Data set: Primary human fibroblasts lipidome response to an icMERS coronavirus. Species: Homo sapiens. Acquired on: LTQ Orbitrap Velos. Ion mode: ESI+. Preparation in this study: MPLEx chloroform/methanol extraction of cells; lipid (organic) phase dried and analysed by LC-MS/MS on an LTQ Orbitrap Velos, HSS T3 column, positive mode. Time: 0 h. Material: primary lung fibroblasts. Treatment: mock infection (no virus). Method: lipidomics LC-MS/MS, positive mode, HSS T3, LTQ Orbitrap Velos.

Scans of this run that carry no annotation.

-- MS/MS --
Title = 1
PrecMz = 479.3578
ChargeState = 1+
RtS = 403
462.324	999
434.186	279
392.240	255
461.355	156
416.402	99
444.295	75
421.366	71
419.257	70
403.236	64
447.226	54
378.295	39
292.245	35
405.267	29
366.316	25
463.171	24
448.408	23
434.937	22
349.400	22
420.210	21
388.375	20

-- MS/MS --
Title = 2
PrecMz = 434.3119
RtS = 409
389.221	999
388.245	195
333.239	147
372.330	116
416.307	104
417.258	97
371.198	93
392.393	76
292.243	51
376.296	39
390.424	39
374.091	39
332.238	34
322.970	30
399.360	24
318.300	24
123.077	22

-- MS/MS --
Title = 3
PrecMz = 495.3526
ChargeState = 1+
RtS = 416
372.310	999
408.260	838
439.256	430
477.320	362
437.277	351
390.277	314
478.409	287
450.445	280
435.330	277
448.412	147
307.157	127
265.114	112
463.270	90
399.201	73
367.271	72
421.237	72
436.074	71
321.256	71
327.234	67
451.173	67
379.452	65
318.268	62

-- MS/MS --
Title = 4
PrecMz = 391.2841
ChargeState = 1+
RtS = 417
149.023	999
307.214	203
335.200	117
140.144	116
128.953	104
288.857	101
139.182	83
108.048	79
316.206	76
145.859	72
387.462	71
197.060	66
277.195	66
183.206	66
264.820	63

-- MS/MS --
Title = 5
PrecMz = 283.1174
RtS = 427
265.159	999
118.949	118
138.102	109
247.154	89
181.114	89
223.197	70
267.205	66
251.205	61
237.262	59
128.987	52
255.258	52
225.143	46
209.105	45
266.131	43
241.153	38
227.094	35
153.096	32
239.277	32
183.222	31
207.223	31
179.132	31
224.241	30

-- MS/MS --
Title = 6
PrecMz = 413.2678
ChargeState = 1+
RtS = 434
395.287	999
396.309	916
353.315	743
255.163	613
368.229	468
281.200	323
88.049	314
313.048	248
339.272	235
381.381	230
195.142	218
269.326	215
357.233	198
297.241	195
355.282	185
366.929	178
211.108	154
183.089	151
295.239	148
325.280	147
379.363	137
221.189	131

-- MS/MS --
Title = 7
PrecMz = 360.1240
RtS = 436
342.187	999
277.067	205
303.212	80
315.141	70
343.219	68
304.265	65
297.276	43
286.086	37
278.131	32
155.100	29
328.221	21
276.077	20

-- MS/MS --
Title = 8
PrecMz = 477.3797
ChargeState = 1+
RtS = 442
102.065	999
376.359	178
432.367	154
377.421	49
459.393	38
390.334	28
414.427	28
378.402	21

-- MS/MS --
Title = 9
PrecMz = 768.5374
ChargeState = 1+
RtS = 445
393.360	999
751.767	722
376.361	561
759.691	498
724.966	400
650.711	395
710.403	348
553.613	318
205.141	265
620.750	254
708.347	253
739.214	234
711.316	233
715.709	214
496.104	211
589.390	199
750.507	197
733.021	191
747.061	176
705.983	169
668.252	156
492.036	154

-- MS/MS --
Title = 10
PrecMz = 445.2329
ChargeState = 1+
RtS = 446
429.096	999
371.297	181
427.360	130
313.231	123
399.482	101
385.322	91
400.409	78
311.287	76
255.086	72
387.241	72
413.440	71
239.169	65
333.232	54
329.277	47
253.293	46
297.301	41
369.154	41
197.109	40
409.324	36
269.309	34
181.131	31
360.350	31

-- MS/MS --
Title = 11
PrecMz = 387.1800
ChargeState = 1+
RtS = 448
105.018	999
281.110	515
263.097	157
126.953	153
265.128	115
118.972	60
187.064	60
233.024	53
369.279	47
144.959	42
245.177	41
97.081	36
241.180	34
108.956	28
137.003	28
203.167	21

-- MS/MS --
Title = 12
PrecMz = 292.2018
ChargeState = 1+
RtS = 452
209.077	999
274.183	461
275.170	242
210.159	237
273.284	60
219.112	55
218.123	38
208.261	38
126.066	36
246.207	30
260.270	27
264.185	25
245.230	22
149.044	20

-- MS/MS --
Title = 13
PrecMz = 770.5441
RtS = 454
395.440	999
753.640	452
752.431	344
409.249	332
727.385	231
448.304	211
394.405	206
749.052	200
560.573	158
710.359	148
711.640	134
734.253	130
424.328	123
385.121	115
523.956	115
685.531	110
529.461	108
652.631	103
371.209	103
651.357	102
717.664	87
716.644	87

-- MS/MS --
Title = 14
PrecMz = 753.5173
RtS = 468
377.262	999
376.259	623
378.265	571
715.780	21
705.306	21
120.881	20

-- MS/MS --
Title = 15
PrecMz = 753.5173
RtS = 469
377.337	999
376.352	589
378.317	582

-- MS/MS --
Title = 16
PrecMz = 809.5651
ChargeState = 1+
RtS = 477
434.268	999
791.573	265
765.385	243
749.397	186
750.417	166
487.252	158
433.295	154
692.369	121
383.138	102
440.130	88
626.657	87
606.626	85
435.030	81
615.493	76
796.328	75
432.287	74
734.190	74
475.356	73
482.413	66
720.258	65
683.424	63
775.498	61

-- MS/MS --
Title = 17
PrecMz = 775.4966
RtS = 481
399.244	999
398.241	640
400.247	597

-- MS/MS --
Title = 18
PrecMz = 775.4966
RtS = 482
399.300	999
400.279	559
398.285	559

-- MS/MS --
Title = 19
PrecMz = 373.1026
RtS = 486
313.100	999
355.265	888
357.146	468
341.293	293
197.099	279
255.148	246
139.034	200
356.221	199
271.129	189
337.247	188
329.079	167
241.156	153
260.300	150
253.118	146
288.956	140
310.325	136
183.136	132
281.260	123
291.158	123
327.292	122
315.223	119
211.108	111

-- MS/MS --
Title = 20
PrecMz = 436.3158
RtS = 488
377.315	999
376.312	312
418.394	168
378.380	156
391.466	92
436.313	75
404.393	50
204.151	36
334.301	30
373.346	24
401.214	21

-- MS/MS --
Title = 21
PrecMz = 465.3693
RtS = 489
378.303	999
402.419	778
377.363	624
448.286	367
420.450	356
376.401	335
447.357	205
405.251	168
250.162	160
421.330	120
380.294	90
388.420	67
407.278	64
391.364	61
446.712	49
137.166	48
335.289	45
156.204	45
398.879	40
293.340	39
328.241	38
140.010	37

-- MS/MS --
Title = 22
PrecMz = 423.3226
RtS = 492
378.265	999
423.322	222
377.263	182

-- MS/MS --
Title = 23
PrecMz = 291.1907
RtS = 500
209.100	999
274.194	429
273.229	212
218.187	79
148.942	73
231.187	62
245.170	58
275.161	49
263.282	44
249.297	39
255.232	35
189.115	33
125.070	29
217.172	27
233.139	27
234.114	25
179.076	24

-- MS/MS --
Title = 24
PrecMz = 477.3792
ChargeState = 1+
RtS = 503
102.028	999
376.273	209
377.258	107

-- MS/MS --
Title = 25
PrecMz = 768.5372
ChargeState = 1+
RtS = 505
393.365	999
751.599	978
376.382	657
749.749	54
626.435	45
678.966	32
742.698	27
164.945	25
725.271	24
472.031	22
710.031	21

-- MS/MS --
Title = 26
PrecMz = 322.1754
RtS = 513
304.247	999
266.205	883
238.211	315
277.269	219
248.115	203
262.256	139
305.201	134
259.117	118
303.373	105
239.266	93
290.246	89
211.149	86
264.175	73
249.082	71
123.013	67
286.210	65
292.331	61
220.183	60
180.190	59
210.193	56
235.756	48
112.020	46

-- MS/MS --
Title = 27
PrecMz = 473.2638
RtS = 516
455.499	999
417.234	583
415.002	509
454.537	323
413.217	315
371.255	309
456.405	307
353.238	297
289.263	232
410.447	228
357.394	224
426.273	209
428.281	208
370.274	203
427.305	201
383.308	199
441.370	172
183.179	161
425.434	158
400.242	157
255.188	152
201.026	146

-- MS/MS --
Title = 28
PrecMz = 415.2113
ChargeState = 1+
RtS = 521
118.984	999
295.074	278
277.127	67
133.030	64
127.006	51
279.160	46
247.147	44
397.104	42
90.979	39
355.313	29
398.152	24
299.244	23

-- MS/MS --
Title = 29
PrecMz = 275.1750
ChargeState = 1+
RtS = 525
257.143	999
219.186	459
247.263	368
153.042	247
229.229	247
233.213	214
148.996	204
205.092	143
231.260	131
215.223	101
135.121	94
217.154	87
189.177	70
151.127	68
191.150	65
203.168	50
187.127	42
214.161	39
179.103	33
123.109	32
241.276	31
137.137	29

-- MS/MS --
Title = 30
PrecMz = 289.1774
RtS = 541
271.205	999
106.021	391
243.280	180
261.319	168
231.203	142
149.059	141
233.182	127
106.996	114
88.017	88
215.136	87
244.991	82
228.196	77
189.077	72
272.202	68
229.220	66
203.224	61
257.072	61
167.039	59
253.239	55
171.173	52
205.144	49
190.125	48
